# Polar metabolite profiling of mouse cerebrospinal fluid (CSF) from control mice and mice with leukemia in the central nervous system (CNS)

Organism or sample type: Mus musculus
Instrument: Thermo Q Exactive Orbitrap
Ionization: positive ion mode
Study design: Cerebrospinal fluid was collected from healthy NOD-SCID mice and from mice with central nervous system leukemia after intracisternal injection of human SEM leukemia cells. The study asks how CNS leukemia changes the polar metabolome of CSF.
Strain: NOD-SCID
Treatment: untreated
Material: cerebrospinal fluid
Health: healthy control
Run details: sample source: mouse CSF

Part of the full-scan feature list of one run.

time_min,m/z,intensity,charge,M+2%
9.69,198.123,2.4e5,-,-
9.69,189.098,2.1e5,-,-
9.69,373.075,2.0e5,-,-
9.71,238.092,2.3e6,-,-
9.71,290.097,2.1e6,1,-
9.71,76.039,1.9e6,-,-
9.71,298.112,1.8e6,-,-
9.71,219.097,1.3e6,-,-
9.71,110.057,1.2e6,-,-
9.71,190.107,1.0e6,-,-
9.71,118.061,9.4e5,-,-
9.71,377.118,9.2e5,-,-
9.71,323.144,8.5e5,-,-
9.71,88.039,8.4e5,-,-
9.71,130.159,7.3e5,-,-
9.71,266.123,5.5e5,-,-
9.71,226.071,4.9e5,-,-
9.71,344.097,4.6e5,-,-
9.71,340.086,4.5e5,-,-
9.71,160.108,4.3e5,-,-
9.71,314.086,4.1e5,-,-
9.71,262.102,3.8e5,-,-
9.71,110.060,3.6e5,-,-
9.71,398.128,3.3e5,-,-
9.71,429.062,2.7e5,-,-
9.71,360.149,2.7e5,-,-
9.71,306.117,2.7e5,-,-
9.71,286.091,2.6e5,-,-
9.71,370.076,2.6e5,-,-
9.71,287.123,2.3e5,-,-
9.71,209.044,2.3e5,-,-
9.71,74.098,2.3e5,-,-
9.74,150.076,1.1e6,-,-
9.74,216.063,8.6e5,-,-
9.74,252.072,4.2e5,-,-
9.74,346.112,4.0e5,-,-
9.74,312.128,2.8e5,-,-
9.74,448.107,2.4e5,-,-
9.74,299.086,2.0e5,-,-
9.77,436.264,2.4e6,1,-
9.77,242.076,8.6e5,-,-
9.77,452.139,5.0e5,-,-
9.77,359.107,5.0e5,-,-
9.77,273.107,3.9e5,-,-
9.77,257.147,3.1e5,-,-
9.79,247.139,1.3e6,-,-
9.79,333.128,1.9e5,-,-
9.82,283.186,9.5e5,-,-
9.82,164.128,5.6e5,-,-
9.85,275.039,1.6e6,-,-
9.85,342.138,1.2e6,-,-
9.85,234.097,1.0e6,-,-
9.85,375.091,8.0e5,-,-
9.85,164.091,5.1e5,-,-
9.85,433.094,4.0e5,-,-
9.85,263.123,3.4e5,-,-
9.85,74.098,3.1e5,-,-
9.85,285.107,2.9e5,-,-
9.85,117.138,2.8e5,-,-
9.85,177.090,2.1e5,-,-
9.87,113.071,1.9e6,-,-
9.87,304.102,1.3e6,-,-
9.87,153.071,4.3e5,-,-
9.87,276.107,4.1e5,-,-
9.87,400.144,4.1e5,-,-
9.87,290.050,4.0e5,-,-
9.87,267.118,3.5e5,-,-
9.87,198.084,3.2e5,-,-
9.87,145.170,3.1e5,-,-
9.87,119.089,2.9e5,-,-
9.87,175.107,2.6e5,-,-
9.90,252.107,1.4e6,-,-
9.90,312.091,1.3e6,-,-
9.90,218.065,1.2e6,-,-
9.90,249.144,1.2e6,-,-
9.90,318.081,1.1e6,-,-
9.90,203.066,9.8e5,-,-
9.90,355.010,9.1e5,-,-
9.90,115.086,5.9e5,-,-
9.90,305.086,5.9e5,-,-
9.90,200.103,4.8e5,-,-
9.90,107.065,4.4e5,-,-
9.90,357.007,4.2e5,-,-
9.90,317.047,3.9e5,-,-
9.90,89.055,3.7e5,-,-
9.90,177.100,3.6e5,-,-
9.90,70.065,3.6e5,-,-
9.90,331.113,3.5e5,-,-
9.90,436.341,3.4e5,-,-
9.90,425.044,3.4e5,-,-
9.90,339.070,2.7e5,-,-
9.90,400.086,2.5e5,-,-
9.90,214.099,2.1e5,-,-
9.93,110.071,2.0e6,-,-
9.93,282.117,1.9e6,-,-
9.93,262.050,1.5e6,-,-
9.93,104.107,1.5e6,-,-
9.93,250.154,1.4e6,-,-
9.93,223.118,1.4e6,-,-
9.93,364.123,1.3e6,-,-
9.93,194.066,1.2e6,-,-
9.93,652.052,1.1e6,1,-
9.93,164.055,7.9e5,-,-
9.93,224.102,7.1e5,-,-
9.93,405.100,4.4e5,-,-
9.93,307.113,3.4e5,-,-
9.93,219.133,3.3e5,-,-
9.93,359.006,3.2e5,-,-
9.93,245.149,3.0e5,-,-
9.93,167.045,2.5e5,-,-
9.95,315.079,8.2e5,-,-
9.95,329.126,6.1e5,-,-
9.95,301.102,4.6e5,-,-
9.95,218.113,4.6e5,-,-
9.95,206.055,4.5e5,-,-
9.95,232.092,4.4e5,-,-
9.95,185.070,3.7e5,-,-
9.95,125.000,3.2e5,-,-
9.95,310.076,2.0e5,-,-
9.98,184.064,5.4e5,-,-
9.98,175.023,3.1e5,-,-
9.98,364.086,2.4e5,-,-
9.98,239.095,2.1e5,-,-
10.01,222.097,1.2e6,-,-
10.01,215.016,2.5e5,-,-
10.01,197.044,2.2e5,-,-
10.01,256.030,1.9e5,-,-
10.03,329.061,2.2e6,1,-
10.03,139.055,1.6e6,-,-
10.03,299.036,1.5e6,-,-
10.03,92.070,1.5e6,-,-
10.03,544.011,1.5e6,1,-
10.03,454.118,9.5e5,-,-
10.03,459.073,8.8e5,-,-
10.03,184.065,5.3e5,-,-
10.03,134.045,4.6e5,-,-
10.03,407.030,3.5e5,-,-
10.03,365.106,3.4e5,-,-
10.03,530.054,3.0e5,-,-
10.03,222.060,2.5e5,-,-
10.03,190.082,2.5e5,-,-
10.06,221.076,1.9e6,-,-
10.06,437.091,1.0e6,-,-
10.06,279.118,8.9e5,-,-
10.06,176.055,8.8e5,-,-
10.06,245.065,3.9e5,-,-
10.06,234.076,3.5e5,-,-
10.06,315.010,2.5e5,-,-
10.06,112.087,1.9e5,-,-
10.06,274.055,1.8e5,-,-
10.09,271.092,6.4e5,-,-
10.09,201.039,5.2e5,-,-
10.09,175.071,4.3e5,-,-
10.09,98.984,4.2e5,-,-
10.09,442.118,4.0e5,-,-
10.09,166.082,3.4e5,-,-
10.09,207.097,2.5e5,-,-
10.09,417.065,2.1e5,-,-
10.11,321.044,1.6e6,-,-
10.11,247.044,1.4e6,-,-
10.11,602.155,1.1e6,1,-
10.11,173.021,1.0e6,-,-
10.11,366.083,8.6e5,-,-
10.11,482.149,5.0e5,-,-
10.11,171.028,3.1e5,-,-
10.11,172.108,3.0e5,-,-
10.11,156.149,2.4e5,-,-
10.11,370.075,2.3e5,-,-
10.14,321.053,8.8e5,-,-
10.14,192.067,5.4e5,-,-
10.14,112.095,3.3e5,-,-
10.14,140.010,2.9e5,-,-
10.14,269.048,2.7e5,-,-
10.14,273.119,2.7e5,-,-
10.14,186.123,2.6e5,-,-
10.14,388.144,2.5e5,-,-
10.17,359.060,9.9e5,-,-
10.17,389.070,6.7e5,-,-
10.17,287.158,3.1e5,-,-
10.17,183.029,2.2e5,-,-
10.17,126.066,1.9e5,-,-
10.19,168.075,2.5e6,1,-
10.19,166.064,2.0e6,-,-
10.19,270.044,9.1e5,-,-
10.19,166.060,6.1e5,-,-
10.19,121.069,5.5e5,-,-
10.19,292.113,5.2e5,-,-
10.19,339.119,4.8e5,-,-
10.19,226.071,2.3e5,-,-
10.22,166.063,1.6e6,-,-
10.22,279.154,5.6e5,-,-
10.22,213.040,3.3e5,-,-
10.22,542.134,3.0e5,-,-
10.22,290.020,2.7e5,-,-
10.22,416.175,1.9e5,-,-
10.25,428.036,6.8e5,-,-
10.25,166.080,6.5e5,-,-
10.25,201.058,6.5e5,-,-
10.25,166.013,6.2e5,-,-
10.25,103.039,2.8e5,-,-
10.27,292.102,1.3e6,-,-
10.27,175.082,7.8e5,-,-
10.27,377.106,7.1e5,-,-
10.27,248.123,6.6e5,-,-
10.27,234.024,4.0e5,-,-
10.27,72.044,3.2e5,-,-
10.27,207.076,2.1e5,-,-
10.27,343.065,1.9e5,-,-
10.30,166.077,1.3e6,-,-
10.30,166.127,6.0e5,-,-
10.30,423.078,5.6e5,-,-
10.30,384.093,5.5e5,-,-
10.30,321.128,4.0e5,-,-
10.30,313.542,3.9e5,-,-
10.30,216.014,3.6e5,-,-
10.30,275.134,3.5e5,-,-
10.30,166.085,3.4e5,-,-
10.30,324.128,3.2e5,-,-
10.30,298.100,2.9e5,-,-
10.32,166.078,1.9e6,-,-
10.32,167.068,1.0e6,-,-
10.32,263.076,5.1e5,-,-
10.32,98.096,4.3e5,-,-
10.32,227.066,2.9e5,-,-
10.32,109.076,2.4e5,-,-
10.32,74.024,2.1e5,-,-
10.32,379.133,2.1e5,-,-
10.32,361.075,1.8e5,-,-
10.35,305.097,1.4e6,-,-
10.35,352.123,9.0e5,-,-
10.35,356.129,8.9e5,-,-
10.35,374.107,6.9e5,-,-
10.35,235.056,5.7e5,-,-
10.35,289.102,3.6e5,-,-
10.35,262.175,3.2e5,-,-
10.35,564.212,3.1e5,-,-
10.35,428.139,3.0e5,-,-
10.35,308.133,2.8e5,-,-
10.35,305.145,2.8e5,-,-
10.35,145.097,2.7e5,-,-
10.35,106.086,2.6e5,-,-
10.35,429.059,2.5e5,-,-
10.35,432.031,2.3e5,-,-
10.38,176.066,1.2e6,-,-
10.38,320.108,1.1e6,-,-
10.38,215.066,8.0e5,-,-
10.38,181.060,3.9e5,-,-
10.38,252.118,3.2e5,-,-
10.38,256.030,2.9e5,-,-
10.38,197.055,2.4e5,-,-
10.40,236.123,1.5e6,-,-
10.40,296.097,1.3e6,-,-
10.40,216.050,9.2e5,-,-
10.40,278.123,7.6e5,-,-
10.40,242.065,7.4e5,-,-
10.40,335.107,6.6e5,-,-
10.40,215.055,5.1e5,-,-
10.40,382.133,5.0e5,-,-
10.40,299.086,4.7e5,-,-
10.40,171.040,2.3e5,-,-
10.43,192.086,1.6e6,-,-
10.43,326.107,1.2e6,-,-
10.43,380.118,8.7e5,-,-
10.43,288.071,7.8e5,-,-
10.43,233.065,7.5e5,-,-
10.43,177.066,7.1e5,-,-
10.43,332.097,6.9e5,-,-
10.43,422.128,6.5e5,-,-
10.43,239.066,6.0e5,-,-
10.43,434.128,5.7e5,-,-
10.43,196.060,4.8e5,-,-
10.43,305.049,4.3e5,-,-
10.43,446.092,4.1e5,-,-
10.43,341.097,2.9e5,-,-
10.43,376.123,2.8e5,-,-
10.43,289.066,2.6e5,-,-
10.43,346.112,2.2e5,-,-
10.43,191.102,2.1e5,-,-
10.43,345.092,2.1e5,-,-
10.43,253.066,2.1e5,-,-
10.46,178.071,2.1e6,-,-
10.46,174.039,1.3e6,-,-
10.46,303.081,6.2e5,-,-
10.46,262.102,5.2e5,-,-
10.46,428.083,4.9e5,-,-
10.46,285.071,4.8e5,-,-
10.46,317.097,3.9e5,-,-
10.46,323.107,3.4e5,-,-
10.46,358.076,3.2e5,-,-
10.46,180.065,2.6e5,-,-
10.46,286.091,2.3e5,-,-
10.46,96.044,2.2e5,-,-
10.48,248.076,1.9e6,1,-
10.48,146.045,1.3e6,-,-
10.48,336.091,1.3e6,-,-
10.48,350.107,9.9e5,-,-
10.48,258.060,7.9e5,-,-
10.48,410.128,7.2e5,-,-
10.48,221.113,5.6e5,-,-
10.48,400.086,5.4e5,-,-
10.48,436.107,4.7e5,-,-
10.48,404.117,4.1e5,-,-
10.48,447.072,3.4e5,-,-
10.48,309.100,3.3e5,-,-
10.48,175.023,3.0e5,-,-
10.48,370.076,2.9e5,-,-
10.48,470.149,2.3e5,-,-
10.51,275.087,2.6e6,1,-
10.51,276.071,2.0e6,1,-
10.51,232.081,1.9e6,-,-
10.51,337.087,1.9e6,-,-
10.51,348.092,1.8e6,-,-
10.51,206.066,1.8e6,-,-
10.51,195.076,1.4e6,1,-
10.51,312.128,1.2e6,-,-
10.51,366.102,1.2e6,-,-
10.51,392.118,1.0e6,-,-
10.51,354.102,8.8e5,-,-
10.51,360.092,8.0e5,-,-
10.51,173.055,7.8e5,-,-
10.51,233.026,7.6e5,-,-
10.51,396.113,7.6e5,-,-
10.51,289.052,6.6e5,-,-
10.51,438.123,5.5e5,-,-
10.51,156.029,5.5e5,-,-
10.51,173.044,5.4e5,-,-
10.51,249.059,5.4e5,-,-
10.51,300.071,5.2e5,-,-
10.51,365.068,4.1e5,-,-
10.51,347.107,3.6e5,-,-
10.51,372.091,3.5e5,-,-
10.51,449.090,3.3e5,-,-
10.51,342.102,3.3e5,-,-
10.51,388.144,3.3e5,-,-
10.51,452.139,3.2e5,-,-
10.51,441.035,2.9e5,-,-
10.51,319.076,2.7e5,-,-
10.51,300.082,2.7e5,-,-
10.51,240.050,2.6e5,-,-
10.51,426.067,2.5e5,-,-
10.51,288.118,2.4e5,-,-
10.51,462.123,2.3e5,-,-
10.54,294.081,2.2e6,1,-
10.54,290.086,1.8e6,-,-
10.54,261.071,1.7e6,-,-
10.54,235.092,1.7e6,-,-
10.54,164.055,1.5e6,-,-
10.54,260.196,1.2e6,-,-
10.54,130.086,1.2e6,-,-
10.54,226.055,1.2e6,-,-
10.54,371.060,1.1e6,-,-
10.54,217.081,7.1e5,-,-
10.54,398.128,6.3e5,-,-
10.54,360.112,6.2e5,-,-
10.54,188.055,5.4e5,-,-
10.54,444.078,4.5e5,-,-
10.54,340.064,4.5e5,-,-
10.54,273.071,4.2e5,-,-
10.54,333.092,3.9e5,-,-
10.54,367.133,3.0e5,-,-
10.54,269.076,2.7e5,-,-
10.54,140.070,2.7e5,-,-
10.54,411.052,2.5e5,-,-
10.54,389.118,2.4e5,-,-
10.54,444.134,2.2e5,-,-
10.56,291.081,1.8e6,-,-
10.56,206.113,7.2e5,-,-
10.56,439.019,6.5e5,-,-
10.56,402.102,5.4e5,-,-
10.56,113.023,5.1e5,-,-
10.56,251.040,4.7e5,-,-
10.56,270.060,4.0e5,-,-
10.56,342.081,3.8e5,-,-
10.56,375.102,3.8e5,-,-
10.56,185.111,3.5e5,-,-
10.56,224.055,3.1e5,-,-
10.56,254.065,2.9e5,-,-
10.56,102.074,2.5e5,-,-
10.56,211.071,2.2e5,-,-
10.59,309.128,5.0e5,-,-
10.59,338.118,3.8e5,-,-
10.62,365.118,6.1e5,-,-
10.62,166.050,4.5e5,-,-
10.62,468.134,3.4e5,-,-
10.62,405.113,2.9e5,-,-
10.62,321.128,2.8e5,-,-
10.62,136.039,2.7e5,-,-
10.62,113.042,2.6e5,-,-
10.62,284.076,2.5e5,-,-
10.62,134.081,2.0e5,-,-
10.62,178.050,1.9e5,-,-
10.64,142.026,2.7e6,-,-
10.64,158.044,1.2e6,-,-
10.64,186.039,1.0e6,-,-
10.64,168.029,7.5e5,-,-
10.64,151.086,7.4e5,-,-
10.64,182.044,5.6e5,-,-
10.64,276.155,5.4e5,-,-
10.64,307.065,4.5e5,-,-
10.64,480.134,4.1e5,-,-
